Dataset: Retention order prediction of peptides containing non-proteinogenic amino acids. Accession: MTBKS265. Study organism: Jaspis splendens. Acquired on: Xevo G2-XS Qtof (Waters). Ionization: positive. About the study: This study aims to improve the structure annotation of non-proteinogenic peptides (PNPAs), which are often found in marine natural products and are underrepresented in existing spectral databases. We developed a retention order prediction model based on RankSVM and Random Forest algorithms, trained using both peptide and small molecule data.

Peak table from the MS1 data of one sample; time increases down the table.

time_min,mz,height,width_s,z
12.14,929.243,2.9e2,1,-
12.14,834.213,3.8e2,1,-
12.15,338.340,2.8e2,1,-
12.15,85.085,2.8e2,1,-
12.15,834.170,3.5e2,2,-
12.16,60.044,6.3e2,2,-
12.16,1001.818,2.9e2,1,-
12.16,1024.315,4.0e2,1,-
12.16,147.931,4.8e2,2,-
12.17,764.541,3.1e2,1,-
12.17,1024.325,2.9e2,1,1
12.17,928.758,2.7e2,1,-
12.17,834.702,2.9e2,1,-
12.18,338.339,2.8e2,1,-
12.18,764.525,3.0e2,1,1
12.18,88.072,4.4e2,1,-
12.19,1002.800,3.8e2,1,-
12.19,115.085,5.0e2,2,-
12.19,834.186,4.8e2,2,-
12.19,834.674,3.5e2,1,-
12.19,1024.833,3.5e2,1,-
12.20,60.048,5.5e2,2,-
12.20,147.929,4.2e2,1,-
12.21,833.685,6.0e2,2,1
12.21,906.744,3.0e2,1,-
12.21,907.258,4.3e2,1,-
12.21,141.962,3.0e2,1,-
12.21,980.792,2.9e2,1,-
12.21,147.933,4.3e2,1,-
12.21,834.215,3.0e2,1,-
12.22,862.709,2.6e2,1,-
12.23,1023.806,3.4e2,1,1
12.23,834.189,5.4e2,1,-
12.23,60.044,5.2e2,1,-
12.23,764.538,2.8e2,1,-
12.23,112.088,2.7e2,2,-
12.23,149.937,2.8e2,2,-
12.24,825.664,2.9e2,1,-
12.25,906.741,3.3e2,1,2
12.25,834.687,4.0e2,1,-
12.26,115.095,3.1e2,1,-
12.26,102.097,3.5e2,1,-
12.27,1023.815,5.4e2,1,-
12.28,833.689,5.8e2,6,-
12.28,1002.288,2.9e2,1,1
12.28,60.050,3.3e2,1,-
12.28,906.745,3.2e2,1,-
12.29,115.086,3.9e2,4,-
12.29,834.699,5.0e2,1,-
12.29,764.533,4.3e2,2,-
12.30,906.730,4.4e2,1,-
12.30,1023.806,3.0e2,1,-
12.31,137.105,3.0e2,2,-
12.31,88.079,4.5e2,1,-
12.31,149.929,4.4e2,3,-
12.32,102.095,3.7e2,1,-
12.32,112.087,3.4e2,1,-
12.32,1001.817,3.5e2,1,-
12.33,834.182,5.2e2,2,-
12.33,137.108,2.8e2,3,-
12.33,115.086,5.3e2,1,-
12.33,764.537,3.9e2,1,-
12.33,1002.306,3.8e2,2,-
12.33,824.759,3.3e2,1,-
12.33,88.079,5.8e2,1,-
12.33,101.080,4.6e2,2,-
12.35,149.933,4.0e2,1,-
12.35,764.550,3.1e2,1,-
12.35,824.769,2.9e2,1,-
12.35,1023.812,2.9e2,1,-
12.35,147.931,4.8e2,2,-
12.35,428.386,4.0e2,1,-
12.36,147.934,6.3e2,2,-
12.36,115.084,3.1e2,2,-
12.36,928.771,3.0e2,1,-
12.36,764.533,3.2e2,1,1
12.36,907.234,2.7e2,1,-
12.37,1046.834,2.9e2,1,-
12.37,149.930,5.5e2,5,-
12.37,834.202,4.7e2,2,-
12.38,315.256,3.0e2,1,-
12.38,102.097,3.2e2,1,-
12.38,1024.327,2.8e2,1,-
12.39,428.380,5.6e2,2,-
12.39,60.048,4.5e2,1,-
12.39,834.185,4.9e2,4,-
12.39,115.086,4.7e2,3,-
12.39,1002.301,2.8e2,2,-
12.40,1002.806,2.8e2,2,-
12.40,102.087,3.1e2,1,-
12.40,88.079,4.5e2,1,-
12.40,764.533,3.6e2,2,-
12.40,137.107,4.0e2,1,-
12.40,764.546,2.7e2,2,-
12.41,185.117,3.1e2,2,-
12.41,1002.787,2.7e2,1,-
12.41,907.743,2.8e2,1,-
12.42,147.935,4.5e2,1,-
12.42,141.962,2.7e2,1,-
12.42,101.079,4.1e2,1,-
12.42,428.379,3.9e2,1,-
12.43,1024.818,2.6e2,1,-
12.43,848.200,2.6e2,1,-
12.43,979.775,2.6e2,1,-
12.43,906.734,2.6e2,3,-
12.43,928.763,3.2e2,1,-
12.44,834.684,4.4e2,1,-
12.44,1001.810,3.7e2,1,2
12.45,60.049,3.6e2,1,-
12.45,1002.780,2.7e2,1,-
12.45,137.102,2.9e2,2,-
12.46,980.290,3.0e2,2,-
12.48,833.690,6.1e2,4,2
12.48,1024.302,3.3e2,2,-
12.49,907.242,3.2e2,2,-
12.49,149.936,4.7e2,1,-
12.50,834.187,5.7e2,2,1
12.50,111.092,3.4e2,1,-
12.51,1023.806,2.6e2,1,-
12.51,834.198,6.1e2,5,-
12.51,884.719,3.6e2,1,-
12.51,279.095,3.3e2,1,-
12.51,115.085,4.0e2,0,-
12.51,137.109,3.9e2,2,-
12.51,60.050,2.8e2,1,-
12.52,1001.795,3.6e2,3,1
12.52,980.298,3.5e2,1,-
12.52,1046.324,2.6e2,2,-
12.53,885.719,3.1e2,1,-
12.53,88.074,5.6e2,2,-
12.53,979.780,2.8e2,2,-
12.53,1002.291,5.1e2,1,-
12.53,834.697,4.9e2,3,-
12.54,885.223,4.6e2,1,-
12.54,1045.827,3.4e2,1,-
12.54,907.749,2.6e2,1,-
12.54,101.076,5.0e2,1,-
12.55,115.088,4.2e2,4,-
12.55,907.237,3.4e2,1,-
12.55,885.721,2.9e2,1,-
12.56,115.085,2.9e2,1,-
12.56,980.287,2.8e2,4,-
12.56,88.081,3.3e2,1,-
12.56,163.122,2.7e2,1,-
12.57,60.046,4.8e2,1,-
12.57,149.935,4.3e2,2,-
12.57,834.693,2.7e2,1,-
12.58,833.679,5.0e2,2,2
12.58,111.091,5.2e2,0,-
12.58,1002.801,2.9e2,1,-
12.58,906.740,4.4e2,1,-
12.59,137.106,6.2e2,4,-
12.59,833.689,6.0e2,1,-
12.59,111.096,2.8e2,1,-
12.59,907.746,2.8e2,1,-
12.59,60.046,5.2e2,1,-
12.59,1001.785,2.9e2,1,-
12.60,137.112,4.7e2,1,-
12.60,1024.306,4.1e2,2,-
12.60,149.930,4.6e2,1,-
12.60,85.084,3.0e2,1,-
12.60,834.696,3.2e2,2,-
12.60,149.932,4.3e2,1,-
12.60,907.250,3.2e2,1,-
12.60,1024.321,3.0e2,1,2
12.61,115.088,4.3e2,0,-
12.61,147.930,6.1e2,8,-
12.61,834.196,4.5e2,2,-
12.61,906.730,3.2e2,1,-
12.62,833.677,4.4e2,2,-
12.62,906.747,3.7e2,1,-
12.63,149.928,3.2e2,1,-
12.63,149.939,2.9e2,2,-
12.64,824.766,2.8e2,3,-
12.64,60.049,6.0e2,1,-
12.64,115.087,3.6e2,2,-
12.65,147.930,3.8e2,1,-
12.66,907.248,2.7e2,1,-
12.67,149.929,4.3e2,3,-
12.67,147.934,4.2e2,3,-
12.67,833.684,3.0e2,1,2
12.69,85.082,5.5e2,1,-
12.69,980.285,3.7e2,1,-
12.69,112.084,3.0e2,2,-
12.70,149.932,4.6e2,2,-
12.70,833.696,3.4e2,3,-
12.71,824.781,3.3e2,1,-
12.71,88.083,3.3e2,1,-
12.72,834.697,3.9e2,1,-
12.72,834.194,4.3e2,2,-
12.72,147.936,2.9e2,1,-
12.73,279.094,3.1e2,0,-
12.73,825.772,2.7e2,2,-
12.73,124.089,2.6e2,1,-
12.73,1001.799,2.8e2,1,-
12.74,149.936,5.8e2,1,-
12.74,834.686,3.2e2,2,-
12.74,147.932,5.4e2,2,-
12.74,115.084,4.1e2,1,-
12.74,149.929,3.7e2,3,-
